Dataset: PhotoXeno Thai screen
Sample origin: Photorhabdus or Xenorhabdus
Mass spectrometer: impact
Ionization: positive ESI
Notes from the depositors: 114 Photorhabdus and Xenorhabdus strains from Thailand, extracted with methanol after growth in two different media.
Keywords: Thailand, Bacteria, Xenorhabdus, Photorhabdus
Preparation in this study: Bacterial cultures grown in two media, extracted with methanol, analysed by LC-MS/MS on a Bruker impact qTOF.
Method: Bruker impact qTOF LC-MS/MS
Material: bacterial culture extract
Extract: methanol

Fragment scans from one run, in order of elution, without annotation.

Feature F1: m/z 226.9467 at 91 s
low [0-5%]	96.876 / 196.088
mid [5-30%]	98.060 / 99.972 / 102.130 / 108.045 / 108.988 / 110.057 / 115.054 / 138.053 / 138.135 / 139.057 / 139.083 / 140.143 / 144.143 / 146.058 / 155.060 / 167.084 / 169.077 / 182.087 / 188.133 / 208.074 / 210.220
high [30-100%]	158.965

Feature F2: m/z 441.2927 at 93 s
mid [5-30%]	133.060 / 157.062 / 157.099 / 158.963 / 160.035 / 175.035 / 177.991 / 183.150 / 200.139 / 214.127 / 235.078 / 236.034 / 248.083 / 250.063 / 250.114 / 255.073 / 257.073 / 275.132 / 287.042 / 288.051 / 305.056 / 305.083 / 309.032 / 309.082 / 315.156 / 327.039 / 327.090 / 330.142 / 330.178 / 370.098 / 373.146 / 395.130
high [30-100%]	213.123 / 226.951 / 249.060 / 441.298

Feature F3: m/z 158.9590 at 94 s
mid [5-30%]	102.981 / 105.042 / 105.068 / 108.067 / 112.085 / 116.048 / 118.064 / 120.078 / 132.081 / 133.095 / 141.057 / 142.064 / 146.066 / 146.096 / 147.105 / 156.072 / 157.085
high [30-100%]	103.053 / 115.054 / 117.057 / 130.064

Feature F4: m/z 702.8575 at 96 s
low [0-5%]	116.071 / 158.966 / 217.083 / 251.117 / 264.132 / 273.082 / 297.084 / 329.185 / 362.928 / 387.051 / 401.103 / 428.086 / 430.916 / 442.121 / 453.133 / 463.167 / 467.150 / 475.256 / 498.152 / 499.184 / 500.137 / 512.151 / 700.161
mid [5-30%]	175.034 / 226.952 / 227.078 / 250.063 / 250.116 / 273.117 / 286.146 / 370.173 / 441.296 / 469.095 / 475.129 / 497.167
high [30-100%]	249.061

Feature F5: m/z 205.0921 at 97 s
low [0-5%]	103.053 / 116.057 / 133.083 / 145.084 / 155.060
mid [5-30%]	117.057 / 119.068 / 130.064 / 132.080 / 142.065 / 144.080 / 147.063 / 159.091 / 170.060 / 188.071
high [30-100%]	115.053 / 118.064 / 143.072 / 146.059

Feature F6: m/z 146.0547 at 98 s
low [0-5%]	95.049 / 101.041 / 102.034 / 102.047 / 104.050 / 104.095 / 105.068 / 106.047 / 115.115 / 115.998 / 117.992 / 118.091 / 128.054 / 128.938 / 129.047 / 129.063 / 130.046 / 132.049 / 133.051 / 135.087 / 141.057
mid [5-30%]	101.014 / 105.044 / 114.047 / 116.059 / 119.067 / 127.052 / 142.066 / 144.081
high [30-100%]	115.054 / 117.057 / 118.064 / 143.072

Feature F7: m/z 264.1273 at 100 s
low [0-5%]	95.059 / 96.044 / 97.968 / 110.070 / 120.047 / 120.080 / 122.061 / 126.088 / 137.077 / 139.050 / 146.061 / 147.044 / 156.085 / 165.066 / 202.087 / 220.086 / 244.100
mid [5-30%]	98.059 / 103.021 / 108.052 / 111.054 / 113.070 / 116.069 / 118.066 / 119.049 / 121.065 / 129.102 / 130.086 / 154.074 / 155.080 / 167.082 / 191.085 / 195.076 / 261.122
high [30-100%]	107.048 / 136.075

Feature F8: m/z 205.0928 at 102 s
low [0-5%]	103.053 / 105.068 / 116.057 / 131.069 / 145.084 / 155.060
mid [5-30%]	117.056 / 119.068 / 130.065 / 132.080 / 142.065 / 147.063 / 159.092 / 170.060 / 188.070
high [30-100%]	115.053 / 118.064 / 143.072 / 144.080 / 146.059

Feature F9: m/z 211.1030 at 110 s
low [0-5%]	96.043 / 107.050 / 113.034 / 113.106 / 114.091 / 115.054 / 116.071 / 133.105 / 134.067 / 138.128 / 146.095 / 148.075 / 154.073 / 157.064 / 175.074 / 175.096 / 193.103
mid [5-30%]	98.059 / 105.068 / 120.079 / 129.069 / 132.100 / 141.101 / 151.094 / 174.090 / 183.149
high [30-100%]	132.081 / 133.064 / 150.091 / 192.101

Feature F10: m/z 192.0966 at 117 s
low [0-5%]	96.066 / 108.069 / 135.093 / 143.076 / 147.010 / 150.059 / 154.051 / 154.122 / 165.068 / 173.025
mid [5-30%]	95.060 / 100.076 / 104.051 / 105.070 / 107.048 / 108.079 / 110.070 / 117.056 / 122.070 / 124.111 / 133.031 / 135.043 / 141.139 / 144.065 / 145.046 / 146.059 / 147.061 / 154.074 / 163.058 / 163.086 / 164.107 / 189.071
high [30-100%]	98.058 / 116.049 / 144.044 / 162.055

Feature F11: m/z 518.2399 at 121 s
low [0-5%]	107.049 / 115.050 / 120.079 / 157.061 / 159.115 / 166.086 / 173.129 / 182.045 / 185.054 / 199.072 / 200.057 / 235.109 / 253.119 / 258.107 / 259.112 / 268.092 / 276.121 / 281.113 / 287.106 / 296.157 / 404.181 / 518.245
mid [5-30%]	105.065 / 116.070 / 136.075 / 155.082 / 203.066 / 215.138 / 262.126 / 286.103 / 304.114 / 357.176 / 375.187 / 385.172 / 403.183
high [30-100%]	261.124

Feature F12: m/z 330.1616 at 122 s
low [0-5%]	96.080 / 102.054 / 110.023 / 115.049 / 120.080 / 124.076 / 170.083 / 175.121 / 183.148 / 195.076 / 211.108 / 215.101
mid [5-30%]	117.072 / 127.086 / 128.070 / 141.102 / 142.086 / 169.097 / 186.125 / 188.111 / 213.124 / 214.127
high [30-100%]	116.070 / 187.108

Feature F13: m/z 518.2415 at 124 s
low [0-5%]	120.080 / 171.077 / 173.128 / 189.086 / 257.113 / 258.109 / 259.109 / 260.086 / 276.119 / 281.114 / 305.117 / 331.161 / 340.149 / 358.165 / 386.176 / 404.186
mid [5-30%]	105.064 / 107.048 / 136.075 / 155.081 / 200.054 / 203.065 / 215.139 / 233.127 / 262.127 / 268.094 / 287.105 / 304.114 / 357.176 / 375.187 / 385.172 / 403.182 / 518.242
high [30-100%]	116.070 / 261.123 / 286.103

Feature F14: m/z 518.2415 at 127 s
low [0-5%]	147.043 / 171.076 / 173.128 / 182.044 / 189.088 / 197.127 / 199.070 / 217.081 / 233.128 / 257.115 / 258.108 / 259.112 / 276.120 / 287.107 / 299.124 / 331.160 / 340.152 / 386.176
mid [5-30%]	105.065 / 107.048 / 116.069 / 136.075 / 155.081 / 200.055 / 203.066 / 215.139 / 262.126 / 268.092 / 304.113 / 357.177 / 375.187 / 385.170 / 403.181 / 518.245
high [30-100%]	261.123 / 286.103

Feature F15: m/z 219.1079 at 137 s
low [0-5%]	103.054 / 105.069 / 106.064 / 127.055 / 132.045 / 134.956 / 141.057 / 155.064 / 159.095 / 174.092 / 185.080 / 203.090
mid [5-30%]	115.053 / 119.068 / 131.072 / 132.080 / 142.065 / 144.079 / 146.096 / 147.063 / 154.065 / 157.086 / 158.097 / 166.063 / 184.076 / 191.086 / 192.090 / 202.086
high [30-100%]	117.056 / 118.064 / 128.061 / 129.069 / 130.065 / 143.073 / 146.059 / 156.080

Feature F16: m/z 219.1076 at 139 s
low [0-5%]	103.054 / 104.048 / 106.064 / 116.060 / 132.044 / 145.084 / 159.100 / 166.065 / 173.107 / 174.055 / 192.092 / 203.090
mid [5-30%]	115.053 / 119.068 / 128.061 / 131.071 / 132.080 / 142.064 / 144.080 / 146.096 / 147.062 / 154.065 / 155.070 / 157.086 / 174.092 / 184.076 / 191.085 / 202.086
high [30-100%]	117.056 / 118.064 / 129.069 / 130.065 / 143.072 / 146.060 / 156.080 / 158.096

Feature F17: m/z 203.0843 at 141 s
low [0-5%]	104.048 / 116.049 / 133.084 / 141.057 / 141.071 / 144.075 / 145.066 / 147.062
mid [5-30%]	103.053 / 115.053 / 119.067 / 120.080 / 127.053 / 131.068 / 132.044 / 132.081 / 142.064 / 146.060 / 154.065 / 155.062 / 157.086 / 158.096 / 184.076
high [30-100%]	117.057 / 118.064 / 128.061 / 129.069 / 130.065 / 143.073 / 156.081

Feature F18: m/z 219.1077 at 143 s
low [0-5%]	103.053 / 104.048 / 106.064 / 116.061 / 127.053 / 133.084 / 141.060 / 147.063 / 159.099 / 166.066 / 173.106 / 174.092 / 185.079
mid [5-30%]	115.053 / 119.068 / 131.071 / 132.043 / 132.080 / 142.064 / 144.080 / 146.096 / 154.064 / 155.061 / 157.086 / 158.096 / 184.076 / 191.085 / 202.086
high [30-100%]	117.056 / 118.064 / 128.061 / 129.069 / 130.065 / 143.072 / 146.059 / 156.080

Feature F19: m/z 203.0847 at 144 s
low [0-5%]	103.053 / 116.060 / 120.080 / 127.053 / 131.068 / 132.043 / 141.057 / 145.063 / 147.062 / 170.061
mid [5-30%]	115.054 / 119.067 / 132.080 / 142.064 / 144.076 / 146.060 / 154.065 / 155.061 / 157.087 / 158.096 / 184.075
high [30-100%]	117.056 / 118.064 / 128.061 / 129.069 / 130.065 / 143.072 / 156.080

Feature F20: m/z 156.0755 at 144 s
low [0-5%]	97.991 / 100.943 / 110.002 / 110.034 / 114.034 / 116.004 / 116.976 / 122.082 / 131.066 / 142.080 / 154.084
mid [5-30%]	96.044 / 96.057 / 97.037 / 98.095 / 103.053 / 105.045 / 106.995 / 110.061 / 114.054 / 116.047 / 116.062 / 118.063 / 131.082 / 140.053 / 141.057 / 142.063 / 144.075 / 154.066
high [30-100%]	115.053 / 117.057 / 127.054 / 128.061 / 129.069 / 130.065 / 143.073

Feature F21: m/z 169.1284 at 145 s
low [0-5%]	100.930 / 126.969 / 128.063 / 128.107 / 141.062 / 141.135 / 147.093 / 151.086 / 156.080 / 167.121
mid [5-30%]	97.072 / 97.112 / 103.054 / 107.060 / 115.054 / 117.057 / 117.074 / 118.064 / 122.056 / 123.089 / 124.095 / 124.110 / 128.049 / 129.067 / 130.065 / 132.079 / 153.961 / 153.994 / 165.140 / 166.064 / 166.126 / 167.080
high [30-100%]	108.067 / 111.985 / 121.075 / 122.082

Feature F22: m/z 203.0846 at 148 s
low [0-5%]	107.047 / 110.070 / 114.044 / 116.060 / 127.054 / 132.044 / 133.085 / 141.058 / 144.076 / 166.065 / 170.058
mid [5-30%]	103.054 / 115.054 / 119.068 / 120.080 / 131.070 / 132.080 / 142.064 / 146.060 / 154.064 / 155.063 / 157.087 / 158.097 / 184.076
high [30-100%]	117.057 / 118.064 / 128.061 / 129.069 / 130.065 / 143.072 / 156.080

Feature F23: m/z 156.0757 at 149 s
low [0-5%]	95.049 / 98.045 / 112.109 / 122.079 / 123.096
mid [5-30%]	96.048 / 97.075 / 98.059 / 100.942 / 101.942 / 102.042 / 108.066 / 110.071 / 111.056 / 111.996 / 113.069 / 114.012 / 115.054 / 116.058 / 116.975 / 117.080 / 118.063 / 127.055 / 129.043 / 129.068 / 129.089 / 131.070 / 142.065 / 144.075 / 145.063 / 154.065 / 156.080
high [30-100%]	117.055 / 128.061 / 130.065 / 143.074

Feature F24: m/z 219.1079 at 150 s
low [0-5%]	103.053 / 106.064 / 116.051 / 116.060 / 133.084 / 147.064 / 159.099 / 166.063 / 173.108 / 185.079 / 191.086 / 192.091
mid [5-30%]	115.054 / 119.068 / 128.061 / 131.071 / 132.044 / 132.080 / 142.065 / 145.084 / 146.096 / 154.064 / 155.063 / 157.086 / 158.096 / 174.091 / 184.076 / 202.086
high [30-100%]	117.056 / 118.064 / 129.069 / 130.065 / 143.072 / 144.080 / 146.060 / 156.080

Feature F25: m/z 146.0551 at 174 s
low [0-5%]	97.010 / 100.000 / 100.023 / 107.065 / 111.087 / 114.044 / 116.128 / 121.096 / 142.058
mid [5-30%]	95.048 / 100.990 / 101.035 / 102.044 / 104.053 / 105.043 / 116.061 / 116.908 / 123.010 / 125.036 / 126.045 / 127.056 / 129.045 / 129.069 / 130.038 / 132.079 / 144.053
high [30-100%]	103.054 / 106.064 / 115.054 / 117.056 / 118.065 / 128.050 / 130.064 / 131.073 / 143.071 / 144.080

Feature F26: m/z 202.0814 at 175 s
low [0-5%]	103.053 / 104.049 / 116.058 / 127.053 / 131.068 / 141.057 / 144.075 / 159.100 / 166.065
mid [5-30%]	115.054 / 119.068 / 132.044 / 132.080 / 142.065 / 146.059 / 154.065 / 155.062 / 155.070 / 157.087 / 158.096 / 184.076
high [30-100%]	117.056 / 118.064 / 128.061 / 129.069 / 130.065 / 143.073 / 156.080

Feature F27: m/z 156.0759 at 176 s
low [0-5%]	98.059 / 98.991 / 101.040 / 104.059 / 111.054 / 113.036 / 113.097 / 114.983 / 117.008 / 129.044 / 130.930 / 131.067 / 133.073 / 137.034 / 145.942
mid [5-30%]	102.045 / 103.053 / 104.047 / 106.991 / 107.059 / 115.054 / 116.062 / 116.975 / 118.061 / 126.044 / 127.054 / 128.949 / 141.057 / 142.065 / 144.075 / 154.064
high [30-100%]	117.057 / 128.062 / 129.068 / 130.064 / 143.073

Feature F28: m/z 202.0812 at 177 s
low [0-5%]	103.053 / 104.049 / 116.059 / 127.053 / 131.069 / 141.057 / 144.076 / 147.064 / 170.061
mid [5-30%]	115.053 / 119.067 / 132.044 / 132.080 / 142.065 / 146.059 / 154.065 / 155.061 / 157.087 / 158.096 / 184.075
high [30-100%]	117.057 / 118.064 / 128.061 / 129.069 / 130.065 / 143.072 / 156.080

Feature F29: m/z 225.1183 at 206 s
low [0-5%]	104.999 / 105.043 / 107.047 / 109.075 / 110.071 / 114.091 / 116.072 / 131.048 / 136.083 / 139.043 / 141.101 / 153.136 / 161.108 / 166.031 / 183.057 / 183.079 / 192.090 / 199.085 / 212.082
mid [5-30%]	96.043 / 98.095 / 111.984 / 112.021 / 115.051 / 130.064 / 131.016 / 132.011 / 140.053 / 153.102 / 153.995 / 181.097 / 186.059
high [30-100%]	108.043 / 125.070 / 158.027 / 212.037

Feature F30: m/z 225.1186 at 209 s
low [0-5%]	103.056 / 104.998 / 107.050 / 110.070 / 111.053 / 117.071 / 124.076 / 128.055 / 130.063 / 131.068 / 139.045 / 154.063 / 155.060 / 156.048 / 181.075 / 183.057 / 202.080
mid [5-30%]	96.044 / 106.063 / 111.985 / 114.091 / 115.053 / 131.015 / 131.048 / 138.036 / 142.041 / 147.055 / 153.993 / 181.096 / 184.041 / 186.059 / 191.084
high [30-100%]	108.043 / 125.070 / 158.027 / 212.038
